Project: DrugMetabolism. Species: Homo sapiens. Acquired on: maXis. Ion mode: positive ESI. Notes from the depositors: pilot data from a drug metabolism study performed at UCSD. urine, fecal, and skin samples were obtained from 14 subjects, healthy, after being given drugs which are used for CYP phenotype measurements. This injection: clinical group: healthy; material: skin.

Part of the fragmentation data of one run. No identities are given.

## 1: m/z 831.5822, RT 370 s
831.5801:999 829.6378:96 829.5837:34 829.0391:7 828.6276:9 828.5868:14 828.4061:7 827.6242:28 786.5356:7 563.3819:7 563.3130:7 477.3494:7 234.1718:6 228.2021:9 227.1994:11 175.1311:12 173.1516:9 119.1038:6

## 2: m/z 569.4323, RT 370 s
567.8729:126 567.3748:166 543.3789:105 429.2867:145 371.2411:180 347.2809:121 272.1976:101 243.1768:296 233.1789:119 231.1951:212 214.1542:644 185.1340:522 175.1324:179 173.1520:999 117.0878:301 115.1078:532 101.0909:128 81.0251:334

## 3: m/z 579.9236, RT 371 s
577.4045:663 576.4363:387 563.5063:350 562.5104:379 542.5013:379 459.4007:328 295.2202:335 277.2191:999 260.2342:335 231.1942:831 214.1547:824 185.1344:423 173.1530:766 173.1164:328 165.1655:350 124.0771:321 115.1086:613 81.0257:955

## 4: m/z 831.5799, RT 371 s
831.5798:999 829.6344:76 829.5428:7 828.6276:17 828.5757:5 827.6382:16 244.1642:6 227.1988:8 175.1304:12 117.0880:7

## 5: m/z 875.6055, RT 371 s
875.6046:999 874.0650:7 873.6683:83 873.5704:12 872.6525:15 871.6344:24 871.5811:15 777.5946:7 584.8710:7 484.3911:6 380.2766:7 331.2219:7 315.6738:7 284.2665:7 283.2644:12 227.1978:16 126.0472:8 117.0877:10

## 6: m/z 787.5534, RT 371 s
787.5555:999 786.0381:38 785.6174:88 785.5190:44 784.6609:12 784.5913:19 784.5410:28 784.1844:17 783.8651:23 783.5944:46 730.5814:10 588.5382:15 587.3638:13 570.5261:10 423.3657:12 366.1402:13 365.1332:25 227.2026:16

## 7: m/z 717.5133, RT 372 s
717.5146:999 715.5356:332 715.4555:75 714.5230:34 699.5294:32 669.5652:29 545.4100:30 425.3855:29 421.3544:41 405.2954:31 365.2739:28 250.1048:27 249.2142:34 215.1469:27 208.1542:27 131.0735:27 117.0892:69 89.0552:40

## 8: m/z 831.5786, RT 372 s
831.5794:999 829.6335:49 828.6229:10 827.6186:13 827.5527:6 631.4006:6 284.2636:6 228.2045:11 227.2007:10 215.1469:11

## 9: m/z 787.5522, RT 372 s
787.5542:999 786.0234:21 785.6078:61 785.5291:48 784.5658:31 784.2094:8 783.8733:19 783.6052:19 783.5402:13 750.5879:14 606.5389:8 588.5380:20 515.3874:8 365.1364:19 261.2171:10 233.1760:8 228.2034:8 157.1203:10

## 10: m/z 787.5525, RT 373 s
787.5533:999 786.0353:28 785.6099:47 785.5348:29 784.5577:15 784.1991:6 784.0574:12 783.8776:10 783.5988:14 783.5452:12 750.5811:8 589.5401:6 588.5410:14 587.3801:10 366.1410:7 365.1313:12 186.1253:11 117.0895:9

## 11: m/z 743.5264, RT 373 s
743.5282:999 741.5865:92 741.5067:29 740.5243:15 739.5688:24 543.3584:6 430.0859:8 427.2736:6 411.3561:7 359.0272:10 355.0713:8 315.2149:8 299.0499:6 294.2158:9 293.2073:8 263.1734:8 215.1448:7 117.0914:9

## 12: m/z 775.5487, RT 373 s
775.5541:589 771.5813:279 621.4179:276 389.2538:467 331.2309:458 302.2048:313 291.2157:274 273.1851:350 244.1672:348 233.1718:361 215.1463:801 186.1226:999 175.1301:419 159.1365:327 157.1021:430 117.0894:477 115.0709:378 99.0756:288

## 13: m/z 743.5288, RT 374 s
743.5283:999 741.9988:8 741.7741:6 741.5834:98 741.4734:8 741.4299:6 741.3853:7 740.5698:16 740.4713:6 739.5642:13 611.8371:6 509.4228:5 423.3612:13 369.1274:5 357.0714:5 299.0613:7 233.2164:8 228.2056:5

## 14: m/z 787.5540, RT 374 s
787.5521:999 786.0334:44 785.6165:91 785.5381:63 784.5606:26 784.2076:20 783.8783:17 783.5927:16 783.5526:10 767.5631:8 766.5774:11 605.5325:8 604.5301:12 570.5555:9 273.1844:7 244.1629:10 233.1751:8 157.1168:8

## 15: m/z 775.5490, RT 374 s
775.5439:999 737.5018:337 679.4647:319 563.3712:277 447.2901:600 389.2502:399 331.2297:376 302.7159:355 302.2046:417 273.1863:683 244.1626:678 215.1443:791 186.1222:926 175.1303:706 157.1197:332 157.1046:335 117.0863:678 101.0926:426

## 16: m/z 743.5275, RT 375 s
743.5270:999 741.5856:65 741.5129:12 740.5703:13 740.4085:6 739.5815:5 159.1346:5 151.0639:5

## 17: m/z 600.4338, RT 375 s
371.2445:124 347.2794:158 301.2181:96 289.2362:158 272.7003:116 272.2025:103 243.1754:320 233.1711:216 232.1991:140 231.1945:419 214.1546:574 185.1325:600 175.1320:184 174.1545:112 173.1517:999 117.0890:454 115.1092:658 81.0264:430

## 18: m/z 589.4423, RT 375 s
587.4366:95 587.3890:163 586.4362:253 586.0462:127 407.2876:65 292.2158:63 291.2148:145 233.1758:238 231.1960:87 176.1325:98 175.1326:595 174.1396:132 173.1517:573 157.1204:64 135.1023:80 117.0874:999 115.1081:689 101.0904:140

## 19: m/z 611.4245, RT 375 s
611.4240:999 609.5133:28 609.4438:13 601.4464:9 425.3769:9 424.3708:33 423.3636:163 423.2911:7 411.3580:15 327.2635:8 243.1800:9 231.1920:7 214.1550:28 187.0970:7 173.1510:13 117.0882:16 115.1080:10 81.0283:8

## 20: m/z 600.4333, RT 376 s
543.3865:115 429.2808:240 371.2460:150 289.2369:168 272.1968:238 243.1757:329 233.1725:146 231.1942:361 214.1537:976 185.1335:939 175.1314:219 174.1539:208 173.1514:999 117.0878:504 116.1123:162 115.1084:901 101.0938:136 81.0266:636

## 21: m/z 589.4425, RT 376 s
587.4042:45 586.4390:56 349.2601:72 291.2187:75 233.1751:328 176.1327:71 175.1320:561 174.1545:76 173.1514:496 157.1205:61 118.0915:119 117.0875:999 116.1125:86 115.1085:570 115.0717:90 108.0816:69 101.0918:95 99.0750:118

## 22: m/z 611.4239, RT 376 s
611.4236:999 609.5228:6 609.4479:17 608.9509:11 608.5081:5 423.3643:28 272.1996:9 243.1759:10 231.1945:9 214.1532:9 185.1341:14 174.1578:6 173.1528:12 115.1070:11 81.0256:13

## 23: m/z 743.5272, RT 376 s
743.5281:999 741.9907:13 741.5825:212 741.5178:23 740.5819:26 739.5627:18 730.3157:9 703.5889:6 686.7917:6 629.4239:6 429.0810:6 427.1183:6 411.3228:7 299.0659:14 239.0926:7 227.1994:7 166.1310:6 149.0366:9

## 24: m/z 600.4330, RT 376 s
543.3878:79 487.3299:85 429.2822:121 371.2393:126 289.2342:86 272.1985:152 243.1758:368 233.1743:153 231.1951:391 214.1548:805 185.1332:851 175.1315:175 174.1563:131 173.1518:999 117.0876:325 115.1082:731 101.0917:97 81.0262:601

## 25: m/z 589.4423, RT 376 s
349.2575:57 291.2179:109 233.1738:304 231.1954:88 176.1332:69 175.1322:587 174.1532:77 173.1519:452 159.1363:35 118.0910:93 117.0880:999 116.1129:43 115.1080:499 115.0714:74 108.0820:37 101.0913:114 99.0770:96 77.0562:42

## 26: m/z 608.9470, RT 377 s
608.9471:999 606.4738:163 605.4398:145 600.4324:280 487.3279:149 425.3770:194 423.3601:140 411.3593:329 272.6978:187 272.2009:464 243.1766:859 231.1927:282 214.1540:812 185.1340:434 174.1556:245 173.1538:763 115.1084:467 81.0269:142

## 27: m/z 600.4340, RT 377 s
543.3875:77 429.2822:72 371.2410:76 289.2360:102 272.6980:100 272.1977:147 243.1754:355 233.1738:150 231.1951:300 214.1544:858 185.1329:716 175.1315:157 174.1553:101 173.1525:999 117.0872:337 115.1084:693 101.0922:137 81.0262:485

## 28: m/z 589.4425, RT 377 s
349.2589:47 291.2163:93 234.1744:36 233.1734:315 231.1956:65 176.1345:52 175.1311:559 174.1435:95 173.1521:507 145.1205:33 137.1051:35 118.0922:41 117.0877:999 115.1084:511 115.0712:93 108.0848:31 101.0921:104 99.0761:83

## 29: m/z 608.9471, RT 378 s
608.9454:812 606.4308:237 605.4857:160 605.4440:330 423.3558:305 411.3606:176 359.2576:272 330.2375:328 301.2151:215 272.1969:751 243.1746:875 231.1934:336 214.1606:465 185.1305:738 175.1313:220 173.1511:999 117.0880:248 115.1099:781

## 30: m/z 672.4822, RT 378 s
621.4184:352 505.3407:429 447.2917:467 425.3783:804 244.1688:455 233.1759:429 215.1502:443 195.8020:370 195.1483:396 175.1300:913 166.1289:934 157.1206:816 137.1055:715 117.0877:999 115.0730:355 108.0811:768 99.0771:458 87.0394:449

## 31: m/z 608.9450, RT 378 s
608.9484:541 606.3944:171 605.4788:171 605.4323:101 423.3636:270 330.2413:101 301.2232:228 272.1938:320 243.1755:265 233.1783:217 231.1928:318 219.1725:99 214.1544:999 185.1335:272 173.1514:763 117.0873:191 115.1088:741 81.0278:107

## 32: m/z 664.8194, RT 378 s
662.4608:200 662.3597:542 661.5002:197 661.3539:732 483.3495:191 291.2169:248 234.1747:158 233.1737:485 195.1463:253 175.1322:999 166.1264:193 157.1211:320 137.1028:500 117.0879:932 115.0726:473 108.0832:896 99.0764:397 87.0409:191

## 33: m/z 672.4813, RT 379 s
621.4138:209 505.3446:254 447.2943:367 411.3657:417 291.2180:215 233.1736:456 215.1468:617 186.1252:454 175.1326:999 166.1272:643 157.1227:254 137.1035:808 117.0880:823 115.0720:278 108.0820:591 101.0916:237 99.0792:487 81.0263:267

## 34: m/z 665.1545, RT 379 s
663.5054:178 663.4556:171 662.3603:218 661.4728:109 661.3619:101 291.2182:254 233.1723:458 175.1334:776 166.1249:295 157.1188:199 137.1049:257 118.0905:113 117.0876:999 115.0735:167 108.0825:593 101.0913:158 99.0779:198 87.0390:257

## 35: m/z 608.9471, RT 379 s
608.9517:771 607.4405:175 605.4744:278 605.4395:184 600.4438:190 545.3350:178 423.3712:212 347.2827:334 311.2266:156 272.2007:618 243.1747:481 215.1464:219 214.1513:627 185.1331:637 173.1514:999 117.0865:381 115.1078:653 81.0254:197

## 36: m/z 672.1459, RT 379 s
621.4205:324 505.3364:442 447.2947:260 411.3678:374 244.1673:478 233.1733:559 215.1484:399 195.1484:509 186.1245:289 185.1164:332 175.1332:999 166.1257:643 157.1196:576 137.1036:466 117.0877:917 115.0733:279 108.0829:952 81.0256:397

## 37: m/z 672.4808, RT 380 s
447.2966:264 411.3605:349 291.2172:202 233.1736:665 215.1501:541 206.1370:267 195.8029:252 195.1474:349 186.1228:654 175.1318:651 166.1274:593 137.1039:526 117.0884:999 115.0714:394 108.0823:895 101.0917:295 99.0754:271 87.0407:242

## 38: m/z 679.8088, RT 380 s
677.4608:549 676.9570:680 676.4521:614 604.4473:188 603.4478:677 563.3705:185 525.3514:180 496.8369:170 467.3069:210 409.2686:195 366.1388:512 365.1373:999 337.1072:737 247.8307:255 215.1418:168 186.1224:160 175.1311:214 117.0882:277

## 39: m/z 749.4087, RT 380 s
749.4127:999 747.5319:67 747.4932:37 746.5736:42 745.5957:27 745.5394:53 745.4431:34 684.4387:27 669.5076:32 648.4760:46 630.4800:44 408.3736:37 284.1797:41 283.2719:29 262.7184:32 227.1942:33 199.1676:40 133.0851:47

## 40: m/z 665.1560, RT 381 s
663.4634:532 662.4801:134 607.3915:227 349.2596:186 291.2172:245 233.1732:326 175.1313:978 173.1515:134 166.1252:256 157.1218:150 137.1036:434 118.0914:134 117.0875:999 115.0722:227 108.0819:605 101.0899:143 99.0767:274 87.0396:127

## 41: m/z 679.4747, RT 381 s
677.4643:466 676.9551:706 676.4563:837 603.4427:726 467.3091:262 438.2839:277 389.2507:200 380.2480:166 366.1362:191 365.1358:999 337.1057:529 273.1872:185 267.1741:168 247.8279:178 233.1730:210 186.1184:167 175.1331:207 117.0885:160

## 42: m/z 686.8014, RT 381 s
686.7974:999 684.5235:60 684.4615:132 683.5073:75 605.4564:90 604.4500:338 603.4428:651 387.2267:50 380.2415:50 283.2613:50 253.2001:55 247.8269:63 233.1819:92 186.1201:90 175.1304:203 117.0865:172 115.1072:51 115.0714:49

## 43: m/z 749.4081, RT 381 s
749.4072:999 747.5092:44 746.5289:30 746.4913:39 745.5404:28 669.5238:23 661.5242:24 647.4686:41 629.4720:25 425.2343:30 337.3142:31 302.2092:34 283.2581:47 281.2500:41 269.2502:30 256.9831:27 227.2017:28 223.1334:24

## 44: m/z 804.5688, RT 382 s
802.5762:502 801.5753:999 801.0424:213 563.3793:210 505.3344:304 447.2922:415 349.2586:205 302.7090:195 302.2084:344 273.1866:794 272.1805:198 243.1603:304 215.1419:393 185.1144:228 175.1307:423 137.1012:195 117.0885:636 81.0263:359

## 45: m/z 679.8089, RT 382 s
677.4611:298 676.9557:549 676.4561:643 604.4508:96 603.4487:278 563.3744:103 525.3492:94 467.8176:92 467.3090:156 438.2878:157 380.2451:113 366.1367:252 365.1365:999 337.1050:478 306.2026:91 267.1768:134 247.8283:167 186.1225:157

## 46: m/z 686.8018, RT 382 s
686.8076:999 684.4631:56 683.4920:75 679.4520:57 673.5002:62 604.4474:302 603.4434:485 496.3298:94 425.3099:67 364.2493:66 291.2149:58 233.1747:108 204.1507:65 175.1301:107 173.1436:78 117.0867:162 108.0838:80 101.0934:78

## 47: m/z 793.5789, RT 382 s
793.5770:181 791.5823:164 790.5670:196 673.4980:147 349.2596:139 309.2277:147 291.2198:311 262.1904:408 233.1765:360 204.1525:347 195.1489:154 175.1317:999 145.1199:431 137.1047:454 117.0866:555 108.0821:168 99.0743:221 87.0399:181

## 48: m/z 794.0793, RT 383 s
367.2759:153 349.2572:166 320.7343:144 291.7208:135 291.2205:343 262.1965:276 233.1746:999 204.1515:391 175.1311:979 166.1256:219 157.1193:188 137.1042:495 118.0914:272 117.0862:365 115.0715:440 108.0813:336 101.0910:197 99.0746:186

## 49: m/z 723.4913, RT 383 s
721.4147:116 686.4413:75 685.4354:117 665.4610:100 664.4554:447 663.4520:999 647.4691:106 609.4092:46 608.3947:196 607.3906:449 552.3373:84 551.3325:337 551.2866:40 496.2728:64 495.2666:162 440.2074:39 439.2054:69 383.1369:31

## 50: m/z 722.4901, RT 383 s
686.4458:30 685.4363:88 665.4567:115 664.4573:530 663.4532:999 647.4698:22 609.3964:34 608.3956:173 607.3911:394 552.3367:84 551.3289:248 496.2736:42 495.2656:209 439.2056:75 383.1446:36 327.0796:31

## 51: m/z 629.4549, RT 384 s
627.4791:444 424.3648:340 411.3631:668 301.2209:269 272.6951:150 272.1938:172 243.1741:380 233.1725:152 231.1974:391 214.1542:747 185.1367:341 175.1296:477 174.1568:130 173.1520:999 117.0876:658 115.1098:674 115.0732:194 81.0256:376

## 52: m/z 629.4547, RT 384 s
627.4799:242 429.2808:196 411.3617:126 289.2385:137 272.7020:112 272.1961:166 255.1581:120 243.1756:480 233.1736:214 231.1950:407 214.1552:999 185.1338:443 175.1312:188 174.1561:162 173.1500:924 117.0873:370 115.1082:531 81.0265:346

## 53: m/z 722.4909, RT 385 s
686.4489:21 685.4365:86 665.4572:85 664.4571:404 663.4536:999 608.3948:158 607.3909:378 552.3340:84 551.3279:343 496.2722:52 495.2660:183 440.2084:31 439.2038:56 383.1409:54 327.0780:22

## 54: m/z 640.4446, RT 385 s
640.4445:999 638.5534:7 638.4750:27 637.9787:20 637.4916:10 412.3673:9 411.3592:29 331.2405:7 325.1960:10 301.2185:15 272.7003:7 243.1749:21 233.1663:7 214.1533:21 185.1336:10 173.1514:46 117.0898:7 115.1049:15

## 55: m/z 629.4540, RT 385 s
627.4762:116 543.3873:79 429.2846:159 371.2411:109 369.2628:91 289.2384:115 272.1966:167 243.1752:378 233.1760:132 231.1933:303 214.1544:675 185.1330:530 175.1320:228 174.1569:152 173.1522:999 117.0872:330 115.1075:659 81.0260:448

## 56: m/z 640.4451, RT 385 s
640.4446:999 638.4683:26 637.9645:14 637.4708:7 411.3627:8 272.1961:13 243.1777:13 231.1978:10 214.1536:9 185.1294:5 174.1549:7 173.1535:16 117.0884:5 115.1082:18 81.0250:5

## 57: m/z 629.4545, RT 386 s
487.3248:80 429.2849:119 371.2402:97 301.2183:100 289.2368:100 272.1957:145 243.1760:374 233.1734:234 231.1953:259 214.1546:681 185.1330:565 175.1317:178 174.1546:126 173.1519:999 117.0878:264 115.1081:712 101.0913:119 81.0264:457

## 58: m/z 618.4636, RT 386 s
558.0208:139 540.0062:349 477.9914:99 475.9938:81 393.9683:68 349.2619:82 291.2134:135 245.9385:90 233.1749:210 176.1332:76 175.1310:739 174.1422:71 173.1522:634 118.0903:84 117.0879:999 116.1121:76 115.1086:550 115.0719:72

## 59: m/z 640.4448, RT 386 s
640.4447:999 638.4684:27 637.9693:14 347.2791:6 272.1960:9 243.1763:17 231.1952:6 214.1551:18 185.1343:6 173.1526:22 117.0882:8 115.1083:17

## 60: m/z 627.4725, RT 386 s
624.0325:244 543.3861:94 487.3261:107 429.2792:133 371.2375:90 311.2217:101 289.2375:158 272.1974:165 243.1746:318 233.1751:172 231.1938:387 214.1548:774 185.1330:633 175.1313:221 173.1521:999 117.0889:335 115.1088:658 81.0258:395

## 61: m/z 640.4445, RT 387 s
640.4448:999 638.4672:32 637.9666:34 637.4785:7 301.2160:9 272.1960:5 243.1738:14 231.1945:10 214.1535:23 185.1338:15 173.1517:22 115.1086:17 81.0265:12

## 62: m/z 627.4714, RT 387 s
625.4253:70 624.0297:214 429.2844:95 387.2703:69 289.2352:86 272.1956:139 243.1747:306 233.1723:155 231.1947:318 214.1547:655 185.1331:504 175.1311:184 174.1562:73 173.1523:999 117.0871:266 115.1091:593 101.0911:83 81.0260:373

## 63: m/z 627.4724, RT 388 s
625.4231:103 624.0334:114 429.2821:95 371.2431:97 301.2184:142 289.2390:115 272.1973:210 243.1759:476 233.1735:157 231.1944:261 214.1551:883 185.1326:540 175.1326:125 173.1518:999 117.0876:315 115.1084:632 101.0926:113 81.0262:461

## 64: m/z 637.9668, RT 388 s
637.9695:999 635.4768:135 635.4331:150 629.9518:114 429.2939:155 370.2625:116 330.2426:198 313.1957:112 301.7223:109 301.2170:134 272.7025:119 272.2004:294 243.1752:570 231.1948:206 214.1536:368 185.1334:208 173.1520:820 115.1102:291

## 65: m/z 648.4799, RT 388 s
648.4836:90 646.9163:125 645.4565:113 383.3659:86 349.2611:93 338.1094:164 337.1053:999 291.2186:227 261.2065:100 233.1737:457 231.1939:139 175.1331:455 174.1508:203 173.1516:618 117.0882:855 115.1079:311 115.0737:108 99.0738:144

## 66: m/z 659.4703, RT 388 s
608.3969:241 607.3916:999 552.3245:118 551.3292:756 496.2710:145 495.2665:724 439.2034:214 383.1392:74 272.1941:82 243.1782:124 231.1954:103 214.1545:142 175.1284:63 173.1518:221 137.1039:61 117.0864:133 115.1075:268 108.0818:71

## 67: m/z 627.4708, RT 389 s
625.4223:115 624.0315:258 487.3248:79 429.2835:108 371.2444:78 272.1960:202 243.1752:410 233.1743:167 231.1964:249 214.1542:877 185.1332:657 175.1307:148 174.1530:88 173.1521:999 117.0872:321 115.1080:702 101.0914:124 81.0265:524

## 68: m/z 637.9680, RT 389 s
637.9672:999 635.4633:315 634.3614:191 330.2366:270 325.2027:176 301.2244:197 272.7018:268 272.2004:268 243.1751:813 233.1747:173 231.1940:325 214.1576:865 185.1362:401 174.1562:157 173.1507:860 117.0903:231 115.1084:920 81.0250:194

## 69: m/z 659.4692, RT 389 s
608.3884:188 607.3913:999 552.3317:192 551.3288:826 496.2565:144 495.2662:851 439.2041:223 412.3699:234 411.3579:165 383.1395:214 301.2119:133 243.1741:133 231.1879:132 214.1535:257 175.1311:205 173.1499:467 117.0865:309 115.1081:257

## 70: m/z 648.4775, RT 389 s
646.4275:43 645.4666:138 349.2572:54 338.1085:58 337.1051:999 291.2186:84 284.2719:49 283.2635:111 233.1759:146 197.0717:48 176.1384:90 175.1308:412 174.1529:53 173.1527:393 119.0828:41 117.0883:295 115.1082:288 101.0911:51

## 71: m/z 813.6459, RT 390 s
813.6392:999 811.6176:228 811.5223:39 809.6937:61 809.5699:44 793.4603:37 496.3234:52 467.3051:43 429.0858:43 380.2392:35 363.8886:34 355.0612:37 307.2625:53 284.2656:57 283.2642:83 233.0877:37 227.2030:54 115.0750:37

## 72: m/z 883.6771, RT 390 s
883.6863:999 881.6665:62 881.5944:78 881.1074:59 880.9476:104 880.6057:126 880.2893:65 879.7230:70 737.5014:45 571.3133:42 310.2817:75 309.2942:57 253.8437:43 233.1756:63 218.1056:75 217.1032:726 133.0962:45 117.0894:42

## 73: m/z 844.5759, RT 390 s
844.5817:999 842.5754:291 842.4745:111 842.2585:202 842.1124:162 841.9180:455 841.6299:196 841.5651:269 840.6660:99 683.6418:93 679.4579:97 506.3361:91 293.0305:81 267.8330:83 196.1394:75 137.1069:125 101.0914:115 85.0943:81

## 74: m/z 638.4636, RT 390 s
638.4651:790 636.5426:329 636.4299:310 635.4678:405 338.1200:379 337.1121:449 330.7549:594 281.2722:329 272.1929:449 243.1759:967 233.1747:322 217.1045:316 215.1590:386 214.1532:727 185.1370:632 173.1500:999 117.0879:525 115.1078:322
